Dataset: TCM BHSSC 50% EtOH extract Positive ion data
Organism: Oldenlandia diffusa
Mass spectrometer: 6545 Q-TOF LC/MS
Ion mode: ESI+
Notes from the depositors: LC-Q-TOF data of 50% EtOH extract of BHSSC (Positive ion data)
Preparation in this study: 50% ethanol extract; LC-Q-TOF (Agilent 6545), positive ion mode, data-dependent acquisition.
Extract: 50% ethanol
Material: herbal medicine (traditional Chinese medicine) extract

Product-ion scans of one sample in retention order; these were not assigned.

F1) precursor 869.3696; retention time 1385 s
#Peak m/z  relative abundance
791.321  22
751.285  16
673.245  22
615.746  30
555.158  18
479.135  13
423.363  17
399.171  16
293.172  21
277.155  26
263.082  44
261.223  11
177.164  19
119.085  100

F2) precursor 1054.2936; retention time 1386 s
#Peak m/z  relative abundance
503.106  8
429.087  30
415.034  19
400.978  6
355.069  100
341.017  41
326.965  6
295.101  28
281.050  76
266.998  8
221.084  58
207.031  29
147.066  31
111.105  5

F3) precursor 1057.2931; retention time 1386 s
#Peak m/z  relative abundance
430.083  25
357.069  97
356.071  48
355.069  87
342.012  27
341.014  31
282.050  48
281.050  100
223.080  53
222.083  43
221.083  82
207.031  21
148.066  30
147.065  42

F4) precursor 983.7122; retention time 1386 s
#Peak m/z  relative abundance
983.712  100
699.437  17
685.456  3
617.506  4
365.065  14
355.073  3
341.017  27
317.205  15
282.065  6
277.217  48
211.129  13

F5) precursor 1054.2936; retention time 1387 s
#Peak m/z  relative abundance
503.114  14
429.087  24
415.035  27
400.982  11
355.069  97
341.015  33
295.103  9
281.051  73
266.999  11
249.108  3
221.084  100
207.032  27
197.075  3
147.065  25

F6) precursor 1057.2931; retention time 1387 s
#Peak m/z  relative abundance
430.085  41
429.085  39
357.069  47
356.071  47
355.070  62
283.052  35
282.050  86
281.049  76
222.085  89
221.084  100
209.025  25
208.032  36
207.031  52
147.065  53

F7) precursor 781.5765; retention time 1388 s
#Peak m/z  relative abundance
781.580  100
617.463  11
576.510  14
525.337  29
517.246  14
511.312  7
497.315  17
336.190  20
313.273  19
295.159  5
179.101  21
133.049  32
127.037  28
122.104  34

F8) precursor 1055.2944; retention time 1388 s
#Peak m/z  relative abundance
474.998  14
430.091  26
429.086  25
356.068  27
355.068  100
342.018  22
341.016  36
295.104  12
282.051  42
281.050  65
222.085  22
221.083  68
207.030  13
147.065  23

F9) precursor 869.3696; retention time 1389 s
#Peak m/z  relative abundance
751.295  10
599.454  9
555.176  9
393.218  12
365.230  8
341.129  15
329.130  9
317.187  15
223.053  7
199.109  8
189.125  8
185.114  9
123.040  9
119.085  100

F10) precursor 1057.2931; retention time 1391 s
#Peak m/z  relative abundance
430.091  31
356.068  41
355.069  52
343.010  20
341.013  19
283.046  33
282.050  20
281.052  80
222.088  56
221.084  100
208.032  23
207.031  19
149.046  19
147.065  49

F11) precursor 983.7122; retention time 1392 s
#Peak m/z  relative abundance
983.711  100
685.472  6
431.088  20
307.115  6
293.133  11
281.059  7
222.086  4
183.060  5
127.111  10

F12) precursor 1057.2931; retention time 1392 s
#Peak m/z  relative abundance
431.085  30
416.035  38
357.065  55
356.065  63
355.071  72
342.014  34
341.019  30
283.045  23
282.051  23
281.048  61
222.083  40
221.085  100
207.031  42
147.066  41

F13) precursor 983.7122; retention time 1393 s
#Peak m/z  relative abundance
983.710  100
913.582  6
657.512  7
372.256  15
356.065  29
355.270  5

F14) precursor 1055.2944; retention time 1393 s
#Peak m/z  relative abundance
429.080  15
415.035  29
356.069  48
355.068  100
341.016  25
295.102  21
282.052  27
281.051  57
266.994  17
222.084  27
221.085  75
208.032  20
207.032  39
147.066  69

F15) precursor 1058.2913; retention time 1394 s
#Peak m/z  relative abundance
430.088  28
359.066  35
358.072  40
357.066  100
356.069  54
355.068  93
282.050  60
281.049  71
224.083  34
223.081  28
221.083  86
208.034  32
207.032  58
149.061  39

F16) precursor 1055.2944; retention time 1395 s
#Peak m/z  relative abundance
415.038  13
369.120  16
356.071  46
355.069  80
342.018  17
341.015  42
296.098  16
295.100  23
282.049  32
281.051  69
222.081  15
221.085  100
207.031  34
147.065  38

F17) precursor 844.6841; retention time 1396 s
#Peak m/z  relative abundance
664.614  61
597.490  12
384.377  58
317.143  31
307.293  5
298.271  36
280.260  100
262.249  40
250.250  45
245.225  13
221.157  13
212.125  10
121.099  71

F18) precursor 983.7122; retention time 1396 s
#Peak m/z  relative abundance
983.709  100
901.750  5
839.705  6
709.337  12
685.461  6
590.229  5
336.218  5
281.254  14

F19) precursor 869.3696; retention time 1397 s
#Peak m/z  relative abundance
869.377  37
851.367  9
673.250  12
633.214  12
539.393  12
459.202  28
395.230  22
341.130  11
277.155  13
265.155  14
263.082  9
251.992  10
213.022  9
119.084  100

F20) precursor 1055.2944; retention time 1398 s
#Peak m/z  relative abundance
429.089  28
415.038  21
356.068  65
355.068  64
342.017  28
341.015  31
282.051  47
281.051  100
267.994  19
222.085  44
221.084  84
207.031  48
148.067  14
147.066  51

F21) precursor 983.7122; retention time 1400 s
#Peak m/z  relative abundance
983.708  100
905.772  5
685.472  7
671.479  3
445.249  9
349.197  17
284.052  14
268.000  9
253.250  7
221.086  7
101.060  17

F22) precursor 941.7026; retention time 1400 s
#Peak m/z  relative abundance
941.699  100
783.743  9
737.670  10
715.433  6
689.361  20
685.460  21
629.488  6
492.370  11
251.093  14
215.142  15
164.917  11
124.047  9
111.081  11

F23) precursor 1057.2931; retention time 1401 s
#Peak m/z  relative abundance
431.087  23
430.087  28
358.071  18
357.066  35
356.072  81
355.069  50
341.014  33
296.104  23
282.052  50
281.047  60
222.083  34
221.084  100
209.025  20
147.066  73

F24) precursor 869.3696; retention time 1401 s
#Peak m/z  relative abundance
633.219  7
584.425  4
565.513  16
493.206  4
459.203  4
341.130  7
293.208  5
263.082  9
197.031  6
152.079  12
139.076  4
122.102  11
119.084  100
105.068  11

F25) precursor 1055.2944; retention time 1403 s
#Peak m/z  relative abundance
430.083  12
429.088  24
415.037  23
356.070  62
355.069  100
342.019  16
341.016  36
295.099  12
282.051  32
281.050  99
222.094  12
221.084  78
207.033  24
147.064  42

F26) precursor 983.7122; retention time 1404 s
#Peak m/z  relative abundance
983.710  100
685.472  5
671.491  7
333.201  19
317.953  5
295.224  14
263.244  3
147.065  13
113.095  5

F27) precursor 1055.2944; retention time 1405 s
#Peak m/z  relative abundance
430.089  23
429.086  23
356.071  18
355.069  74
342.019  12
341.016  54
295.106  16
281.050  100
268.001  12
222.087  29
221.084  56
208.029  15
207.031  44
147.066  62

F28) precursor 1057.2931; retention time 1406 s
#Peak m/z  relative abundance
431.087  22
429.084  24
416.032  24
357.069  50
356.069  29
355.068  89
295.106  22
282.050  43
281.050  61
222.084  32
221.085  100
208.032  22
207.031  32
147.066  87

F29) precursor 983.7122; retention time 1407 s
#Peak m/z  relative abundance
983.717  100
685.445  15
671.484  37
657.266  3
655.353  6
649.612  10
645.215  32
495.404  22
207.210  15
139.110  25
135.002  32
121.103  16

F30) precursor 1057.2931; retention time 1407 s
#Peak m/z  relative abundance
400.984  48
357.066  39
356.069  53
355.070  70
342.018  49
326.978  40
296.104  30
282.051  68
281.050  88
223.081  60
222.087  61
221.083  100
207.031  65
147.065  40

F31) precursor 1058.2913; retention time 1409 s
#Peak m/z  relative abundance
431.075  21
430.090  22
429.086  19
357.069  60
356.070  30
355.069  53
342.018  20
341.017  37
284.046  24
281.051  64
223.083  51
221.084  100
207.034  37
147.066  67

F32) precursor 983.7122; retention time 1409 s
#Peak m/z  relative abundance
983.716  100
701.358  5
699.446  6
685.445  9
671.496  8
277.213  11
271.093  5
241.142  5
193.082  5
102.090  8

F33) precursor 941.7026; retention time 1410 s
#Peak m/z  relative abundance
941.699  100
905.660  4
650.513  5
629.476  6
350.231  3
335.228  5
277.213  4
163.147  24
161.131  15

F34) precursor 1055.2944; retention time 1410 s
#Peak m/z  relative abundance
504.109  9
429.088  16
356.070  30
355.069  100
341.016  32
295.100  11
282.051  32
281.051  58
266.998  10
222.083  11
221.085  57
208.036  7
207.030  10
147.065  43

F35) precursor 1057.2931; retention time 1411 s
#Peak m/z  relative abundance
415.039  15
357.064  20
356.071  19
355.068  100
343.010  16
342.014  15
295.105  18
282.046  17
281.047  45
224.081  18
222.084  41
221.085  50
148.065  16
147.065  35

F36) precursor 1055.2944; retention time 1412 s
#Peak m/z  relative abundance
430.090  11
429.088  18
415.034  30
369.119  11
356.069  39
355.069  100
342.018  20
341.020  32
281.050  80
267.002  12
222.084  26
221.084  57
207.030  40
147.064  35

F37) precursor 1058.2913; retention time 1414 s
#Peak m/z  relative abundance
430.089  17
357.066  100
356.072  21
355.068  39
343.016  32
341.015  25
296.104  28
283.050  23
282.051  43
281.052  34
223.081  24
222.083  57
221.084  85
147.063  26

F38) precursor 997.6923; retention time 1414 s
#Peak m/z  relative abundance
997.691  100
685.459  12
335.217  8
334.238  3
333.245  3
295.226  14
277.218  5
227.129  2
221.083  8
149.059  5
140.022  3
113.095  9

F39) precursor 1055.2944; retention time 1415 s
#Peak m/z  relative abundance
430.085  17
415.033  18
400.987  15
356.071  27
355.069  100
342.017  15
341.016  27
295.103  21
282.051  29
281.049  37
222.084  25
221.084  55
207.032  25
147.065  50

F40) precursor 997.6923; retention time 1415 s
#Peak m/z  relative abundance
997.691  100
685.554  2
685.464  24
671.470  10
313.221  4
169.121  4
139.073  7
107.966  3

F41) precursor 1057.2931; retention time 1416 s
#Peak m/z  relative abundance
370.122  24
357.065  53
355.068  83
342.018  40
295.100  38
283.050  36
282.049  71
281.048  100
267.994  30
222.083  23
221.084  73
209.028  29
207.030  44
147.064  57

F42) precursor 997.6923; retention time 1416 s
#Peak m/z  relative abundance
997.692  100
867.705  2
743.588  5
685.464  15
614.480  11
295.224  6
221.085  8
181.161  10
107.103  2
107.085  5

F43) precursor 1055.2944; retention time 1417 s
#Peak m/z  relative abundance
430.084  23
415.042  24
356.071  71
355.068  71
342.017  20
341.016  32
282.050  44
281.051  77
222.084  28
221.085  100
208.031  15
207.031  57
148.066  15
147.065  51

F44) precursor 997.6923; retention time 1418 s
#Peak m/z  relative abundance
997.693  100
708.490  13
699.441  14
687.624  6
685.464  22
637.423  4
375.246  12
354.273  9
296.226  24
195.100  28
175.144  14
135.119  15
113.097  26

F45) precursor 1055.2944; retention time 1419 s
#Peak m/z  relative abundance
430.086  17
429.086  28
356.070  23
355.070  100
342.020  16
341.015  16
295.102  13
282.048  18
281.050  87
222.086  17
221.085  61
207.032  38
148.066  28
147.065  56

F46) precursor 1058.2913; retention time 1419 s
#Peak m/z  relative abundance
358.058  22
357.066  25
356.072  26
355.068  27
341.015  51
283.049  32
282.050  38
281.048  26
268.000  25
223.081  28
221.084  100
209.026  47
149.061  46
147.066  53

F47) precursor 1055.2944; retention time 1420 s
#Peak m/z  relative abundance
430.091  32
429.086  64
356.069  28
355.069  100
342.019  31
341.016  61
282.052  28
281.050  60
222.084  45
221.085  96
207.031  39
148.065  26
147.066  69
111.079  21

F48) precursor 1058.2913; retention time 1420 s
#Peak m/z  relative abundance
431.087  58
417.033  38
401.980  42
357.067  74
356.071  100
355.070  62
341.015  37
298.106  37
283.045  46
281.053  55
223.083  81
222.083  53
221.084  79
147.063  96

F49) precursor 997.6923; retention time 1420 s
#Peak m/z  relative abundance
997.688  100
699.428  3
685.464  22
649.499  5
646.498  3
551.499  2
405.298  6
277.218  28

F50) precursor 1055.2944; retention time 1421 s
#Peak m/z  relative abundance
430.091  19
429.087  12
356.071  43
355.069  91
342.018  16
341.016  27
282.052  17
281.050  53
266.998  16
222.084  36
221.084  100
207.031  24
148.066  12
147.065  32

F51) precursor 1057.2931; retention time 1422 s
#Peak m/z  relative abundance
416.040  14
357.066  28
356.072  30
355.066  56
342.018  25
341.018  39
295.104  16
283.047  16
282.050  40
281.049  34
222.088  25
221.084  37
207.032  39
147.065  100

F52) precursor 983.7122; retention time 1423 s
#Peak m/z  relative abundance
983.710  100
882.523  9
769.684  6
727.620  4
659.466  3
646.471  5
402.986  13
366.235  3
342.159  14
224.065  3
120.089  23
112.082  18

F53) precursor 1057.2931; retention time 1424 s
#Peak m/z  relative abundance
430.089  23
357.070  30
356.070  50
355.069  50
342.018  37
341.020  16
283.047  22
282.051  47
281.050  59
223.079  36
222.084  37
221.085  100
207.031  21
147.066  51

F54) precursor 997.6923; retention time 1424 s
#Peak m/z  relative abundance
997.693  100
979.561  7
685.464  3
467.380  7
335.217  9
331.185  5
220.176  3
213.145  15
155.143  7
103.074  17

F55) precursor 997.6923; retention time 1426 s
#Peak m/z  relative abundance
997.690  100
676.415  9
657.506  8
648.503  10
631.497  9
407.202  9
385.388  12
375.248  11
369.257  8
335.217  13
194.198  11
186.121  9
139.113  11
113.095  16

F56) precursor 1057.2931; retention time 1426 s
#Peak m/z  relative abundance
416.040  25
415.032  22
358.064  20
357.066  55
356.067  82
355.068  57
341.016  31
283.050  40
282.047  53
281.049  100
222.083  28
221.085  93
207.031  67
147.065  52

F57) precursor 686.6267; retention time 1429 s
#Peak m/z  relative abundance
457.286  24
403.197  34
313.148  30
304.992  31
282.278  100
269.001  20
267.009  21
264.267  75
222.086  32
208.031  56
207.030  35
168.102  23
163.150  28
142.937  39

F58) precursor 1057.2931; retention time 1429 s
#Peak m/z  relative abundance
430.089  41
357.065  77
356.071  46
355.069  82
342.015  31
341.015  62
283.048  52
282.051  46
281.049  64
223.078  38
222.087  40
221.084  100
148.065  28
147.065  49

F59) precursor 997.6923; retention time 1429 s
#Peak m/z  relative abundance
997.690  100
841.560  6
799.603  3
768.579  8
685.455  9
626.447  5
334.243  29
277.218  16
166.168  9
135.117  17
123.040  17
107.085  14
101.059  4

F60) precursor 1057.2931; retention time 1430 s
#Peak m/z  relative abundance
357.065  34
356.072  47
355.069  92
342.019  14
341.019  51
283.050  28
282.052  32
281.050  83
222.083  74
221.084  100
209.030  13
207.031  46
150.062  15
147.065  52
